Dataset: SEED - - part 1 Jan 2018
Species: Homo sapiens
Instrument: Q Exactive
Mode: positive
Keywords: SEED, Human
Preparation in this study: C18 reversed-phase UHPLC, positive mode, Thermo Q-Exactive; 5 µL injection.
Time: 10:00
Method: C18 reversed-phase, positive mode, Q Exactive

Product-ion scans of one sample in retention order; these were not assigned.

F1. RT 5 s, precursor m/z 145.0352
[56.9652,46] [84.9598,999] [97.0077,55] [102.9703,300] [120.9808,161] [121.9661,65] [122.0192,739].

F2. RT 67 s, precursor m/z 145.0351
[71.0495,41] [84.9598,999] [97.0077,56] [102.9702,292] [120.9808,170] [121.9662,44] [122.0192,832].

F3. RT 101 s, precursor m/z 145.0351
[56.9653,62] [84.9598,999] [97.0075,65] [102.9702,273] [120.9808,164] [122.0192,765].

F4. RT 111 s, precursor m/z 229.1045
[70.0653,295] [163.9401,36] [229.1045,999].

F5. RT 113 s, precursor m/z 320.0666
[84.9597,999] [102.9702,286] [120.9809,78] [297.0503,462] [315.0603,168].

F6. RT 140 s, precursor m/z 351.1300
[163.0272,101] [177.0431,114] [221.0703,215] [247.0843,114] [261.1003,56] [279.1109,52] [305.1262,999].

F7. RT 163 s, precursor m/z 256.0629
[72.9374,43] [84.9599,107] [90.9477,137] [116.9630,40] [140.0680,155] [148.9899,41] [151.0210,179] [176.9380,56] [194.9494,45] [204.9334,58] [215.0365,999] [216.0394,47] [232.9281,162] [233.0472,601] [250.9389,94].

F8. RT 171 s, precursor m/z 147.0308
[83.0492,44] [84.0809,45] [84.9598,164] [88.9526,141] [97.0077,165] [122.0195,207] [123.0227,107] [123.9644,305] [124.0149,999] [142.0254,152].

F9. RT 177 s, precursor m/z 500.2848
[54.9176,48] [56.0242,54] [85.0286,144] [112.8857,61] [239.1789,342] [285.1843,999] [303.1938,130].

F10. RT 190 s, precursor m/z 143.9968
[56.9653,116] [70.0128,49] [79.0181,487] [84.9598,999] [88.0232,380] [97.0077,43] [102.9702,294] [120.0237,81] [120.9809,160] [121.9660,46] [122.0193,374].

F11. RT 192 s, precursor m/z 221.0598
[56.9652,139] [157.0172,122] [175.0278,999] [193.0383,497] [198.0441,52].

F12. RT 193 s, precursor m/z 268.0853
[89.0598,67] [171.0325,70] [189.0434,65] [227.0590,487] [245.0695,999] [263.0800,506].

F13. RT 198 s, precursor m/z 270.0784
[72.9375,67] [90.9477,76] [165.0362,200] [229.0522,999] [247.0627,469].

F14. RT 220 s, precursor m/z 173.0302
[90.9032,40] [99.0033,113] [122.0192,615] [125.9611,60] [130.9665,67] [132.0036,164] [148.9772,174] [149.9410,84] [150.0143,999].

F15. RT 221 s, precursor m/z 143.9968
[56.9653,129] [70.0128,90] [79.0180,908] [84.9598,999] [88.0232,687] [97.0076,65] [97.0286,48] [102.9702,284] [120.0236,77] [120.9808,176] [121.9661,92] [122.0192,538] [134.0124,47].

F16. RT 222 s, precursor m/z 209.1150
[84.9598,999] [102.9704,305] [120.9813,59] [143.9966,365] [145.0001,44] [149.0602,126] [157.9929,44] [162.0072,44] [167.9767,49] [185.9880,65].

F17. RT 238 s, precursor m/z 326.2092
[268.2265,99] [294.2422,999] [295.2453,106].

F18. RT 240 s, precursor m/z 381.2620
[50.9621,14] [276.1960,35] [322.1232,23] [350.4084,21] [354.7023,21] [363.2516,129] [381.2611,999].

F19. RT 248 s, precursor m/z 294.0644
[84.9600,51] [123.0806,44] [133.0649,243] [207.0328,115] [225.0437,999] [226.0466,45] [243.0542,770] [249.0243,57] [253.0375,70] [266.0699,72] [271.0492,60] [272.0400,51] [272.0869,157].

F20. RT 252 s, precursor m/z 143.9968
[56.9653,138] [70.0129,120] [79.0181,999] [84.9598,699] [88.0232,725] [97.0284,44] [102.9702,171] [120.0235,57] [120.9808,122] [121.9662,88] [122.0192,323].

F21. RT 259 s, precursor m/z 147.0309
[64.9277,96] [83.0127,43] [84.9599,117] [88.9527,47] [97.0077,103] [122.0194,166] [123.0228,54] [123.9645,517] [124.0150,999] [142.0256,129] [147.0307,46].

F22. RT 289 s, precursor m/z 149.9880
[67.9353,575] [86.0062,143] [87.0041,675] [88.0230,69] [95.0311,70] [96.0093,84] [97.0070,45] [99.0034,222] [100.0243,146] [105.0037,61] [105.0335,498] [107.0855,513] [109.0647,48] [113.9636,210] [118.0345,47] [118.9431,60] [122.0193,999] [126.9719,413] [127.9723,43] [128.0192,251] [131.9743,91] [132.0037,84] [133.0650,42] [140.0299,202] [140.9517,274] [144.9823,269] [146.9742,57].

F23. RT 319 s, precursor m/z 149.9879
[67.9352,539] [86.0064,156] [87.0041,999] [95.0310,62] [96.0092,136] [99.0032,171] [100.0241,57] [105.0337,320] [107.0851,222] [109.0762,42] [113.9640,284] [122.0192,479] [126.9719,441] [128.0193,171] [131.9740,210] [140.0298,70] [140.9515,252] [144.9824,268] [146.9745,41].

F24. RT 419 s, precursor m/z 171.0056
[88.0392,41] [90.9033,213] [99.0031,127] [122.0191,711] [125.9641,53] [131.9298,157] [132.0033,151] [148.9768,161] [149.9403,578] [150.0142,999] [155.9746,65].

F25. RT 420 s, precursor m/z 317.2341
[118.0650,60] [188.1433,999] [189.1467,55] [202.1588,389] [260.1642,170] [317.2355,64].

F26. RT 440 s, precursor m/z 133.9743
[89.0020,356] [90.0007,999] [91.0005,346] [98.0073,240] [99.0060,869] [100.0058,257] [101.0112,133] [102.0107,41] [108.0110,60] [110.0163,56] [117.9594,104] [119.9571,232] [120.9656,54] [121.9569,55].

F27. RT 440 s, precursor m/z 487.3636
[62.9889,26] [91.1207,30] [365.3287,32] [469.3320,234] [487.3598,999].

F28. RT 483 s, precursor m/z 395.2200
[115.9642,70] [116.9720,339] [116.9845,200] [131.0004,108] [143.0004,159] [145.0161,173] [157.0154,152] [158.9951,246] [167.0363,75] [170.9941,97] [173.0107,475] [174.9900,771] [177.0054,506] [181.0527,158] [185.0108,192] [187.0266,193] [189.0054,868] [191.0213,235] [195.0680,84] [199.0258,240] [203.0212,279] [209.0832,168] [213.0432,59] [313.1672,406] [331.1771,999] [332.1814,79] [349.1878,666] [367.1994,214].

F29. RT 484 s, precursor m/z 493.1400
[76.9784,55] [118.8656,64] [308.1099,77] [314.9217,75] [363.1731,269] [396.9489,72] [411.0925,999] [412.0962,153] [429.1008,110] [447.1150,80] [484.1412,76].

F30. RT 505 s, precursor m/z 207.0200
[84.9599,44] [115.9640,999] [116.9723,53] [133.9745,445] [156.9905,64] [165.1132,53] [165.9904,77] [184.0014,134].

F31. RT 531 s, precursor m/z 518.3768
[50.9538,47] [249.0671,103] [305.1299,390] [361.1934,999] [362.1998,91] [417.2552,639] [418.2579,70] [473.3207,585] [474.3201,127].

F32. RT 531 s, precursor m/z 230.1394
[107.9265,68] [114.8968,71] [118.9494,107] [120.9650,130] [121.9729,498] [137.9668,69] [143.9815,72] [148.0868,285] [149.0719,84] [165.9621,467] [175.9549,66] [184.8886,398] [230.1421,999].

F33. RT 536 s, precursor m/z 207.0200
[115.9641,999] [116.9721,51] [133.9747,499] [148.0870,41] [156.9906,60] [165.1137,130] [165.9908,73] [166.0976,44] [184.0016,160].

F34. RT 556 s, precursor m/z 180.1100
[57.9353,46] [98.9613,77] [111.9685,182] [113.9636,75] [116.9719,999] [129.9792,85] [131.9740,63] [138.1022,126] [139.9642,42] [139.9878,418] [157.9739,49] [162.1028,47] [164.0819,47] [180.1127,256].

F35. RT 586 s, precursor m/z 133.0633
[65.0264,136] [86.0965,180] [88.0043,54] [89.0021,943] [90.0009,170] [92.0368,72] [93.0449,40] [98.0072,999] [99.0060,64] [101.0109,42] [107.0125,78] [112.0185,51] [117.9593,266] [123.9640,47] [133.0634,440].

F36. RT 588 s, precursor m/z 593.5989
[70.0207,51] [107.1201,55] [121.0247,58] [196.1007,76] [231.9866,70] [249.8553,59] [309.3259,144] [310.3090,999] [311.3153,71] [327.3357,115] [459.2013,68] [560.8420,71].

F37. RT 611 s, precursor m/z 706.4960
[57.0704,156] [120.9755,59] [158.0846,63] [327.0775,271] [355.0215,69] [383.1397,786] [439.2027,871] [440.2072,100] [495.2660,999] [496.2707,139] [551.3313,461] [607.3881,296] [618.4755,96] [663.4501,116].

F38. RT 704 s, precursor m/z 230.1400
[93.0979,19] [102.8955,14] [107.0602,31] [148.0868,183] [149.0707,80] [149.0814,25] [172.0868,33] [184.8879,22] [188.0943,19] [188.1178,25] [189.1136,315] [190.0963,29] [190.1216,28] [213.1131,59] [230.1417,999].

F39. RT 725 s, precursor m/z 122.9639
[56.9652,319] [70.0128,184] [79.0179,999] [88.0231,340].

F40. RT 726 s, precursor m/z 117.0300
[56.9652,61] [58.0656,43] [59.0734,68] [67.9352,165] [70.0654,88] [72.9373,131] [74.9380,48] [76.9331,43] [87.0041,437] [90.9476,85] [94.0118,368] [96.0092,77] [103.0171,61] [111.9683,113] [113.9636,999].
